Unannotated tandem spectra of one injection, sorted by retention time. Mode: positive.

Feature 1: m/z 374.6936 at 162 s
m/z	70.0302	84.0485	116.0427	120.0532	129.0759	136.0506	147.0887	155.0582	167.0595	185.0717	217.1161	218.1192	226.1382	244.1502	245.1133	279.1207	320.1509	337.2134
int	54	16	43	66	100	38	26	22	51	21	74	12	87	87	22	22	15	13

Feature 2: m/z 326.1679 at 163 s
m/z	70.0303	84.0482	103.0246	116.0427	120.0535	121.0568	129.0760	130.0784	136.0500	226.1383	227.1411	247.1288	274.1429	279.1204	292.1535	320.1494
int	9	8	11	18	100	9	45	3	16	20	2	3	3	8	3	8

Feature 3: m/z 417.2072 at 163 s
m/z	70.0302	86.0279	116.0427	120.0535	121.0569	127.0602	128.0632	155.0583	156.0612	171.0549	211.1263	217.1166	263.1250	274.1410	302.1409
int	15	2	12	20	2	100	8	90	9	2	18	6	4	4	6

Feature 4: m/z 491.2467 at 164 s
m/z	70.0302	72.0462	102.0249	120.0534	166.0641	181.0765	183.1289	201.1046	202.1071	209.0739	217.1164	229.1019	263.1249	264.1281
int	17	5	5	5	9	7	2	18	2	5	3	6	100	20

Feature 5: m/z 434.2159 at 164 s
m/z	70.0303	84.0482	110.0427	120.0534	129.0760	141.0774	166.0390	169.0750	176.0975	207.1312	226.1023	244.1139	251.1351	263.1251	264.1281	337.1414	355.1524	434.2157
int	20	12	49	18	51	8	10	10	13	8	12	10	14	100	19	9	9	11

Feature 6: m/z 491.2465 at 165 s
m/z	70.0302	72.0461	102.0249	116.0427	120.0535	136.0502	166.0639	181.0767	183.1289	201.1046	209.0733	211.1259	229.1012	233.1122	261.1091	263.1249	264.1282	279.1210
int	25	6	7	9	7	16	9	7	18	18	6	18	7	23	11	100	21	8

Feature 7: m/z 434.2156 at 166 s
m/z	70.0302	84.0483	110.0425	120.0534	129.0760	166.0392	169.0753	176.0973	207.1318	217.1157	226.1018	244.1143	251.1350	263.1248	264.1280	337.1409	355.1528	434.2156
int	22	12	46	19	51	13	9	11	10	10	13	12	16	100	19	9	12	13

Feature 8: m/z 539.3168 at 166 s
m/z	70.0301	86.0644	110.0424	127.0601	129.0760	143.0570	155.0583	171.0548	183.1287	211.1262	215.1211	263.1245	284.1478	330.1920	373.1992	427.2496	428.2520	434.2154
int	32	28	18	36	30	19	63	55	70	57	26	45	20	31	28	100	18	23

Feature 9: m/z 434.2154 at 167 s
m/z	70.0304	84.0480	86.0641	110.0427	116.0426	120.0535	129.0757	141.0778	169.0753	173.1064	217.1168	226.1028	233.1324	244.1132	251.1349	263.1252	264.1275	355.1543
int	42	21	20	60	18	37	83	27	35	30	16	17	14	21	17	100	19	14

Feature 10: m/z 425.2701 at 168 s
m/z	70.0301	86.0644	98.0295	116.0428	126.0285	155.0583	169.1117	170.1152	183.1288	184.1322	197.1092	198.1126	211.1260	212.1291	215.1215	217.1162	310.2012	312.1806
int	33	13	7	28	7	8	100	12	81	10	48	5	97	13	15	6	13	9

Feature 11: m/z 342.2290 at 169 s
m/z	70.0301	71.0338	72.0465	86.0641	98.0292	120.0537	132.0756	183.1286	185.1440	211.1265	229.1379	230.1404	231.1503
int	31	2	5	32	2	2	4	15	11	3	100	8	2

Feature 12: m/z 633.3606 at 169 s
m/z	70.0302	86.0642	182.0607	183.1289	211.1262	212.1291	242.1344	247.0926	292.1171	293.1020	310.1285	324.2176	339.1933	340.1944	452.2817	520.2739	521.2769	633.3606
int	13	19	13	95	100	14	23	19	74	67	55	17	60	14	25	48	18	78

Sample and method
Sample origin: Micrococcus sp.
Instrument: impact HD
Preparation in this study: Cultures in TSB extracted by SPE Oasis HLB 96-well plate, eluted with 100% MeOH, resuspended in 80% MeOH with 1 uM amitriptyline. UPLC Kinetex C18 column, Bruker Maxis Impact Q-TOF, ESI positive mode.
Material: culture extract of skin isolate
Extract: SPE HLB, 100% MeOH elution
Medium: TSB
Setting: human skin isolate
Title: Human Skin Microbiome Isolates
Tags: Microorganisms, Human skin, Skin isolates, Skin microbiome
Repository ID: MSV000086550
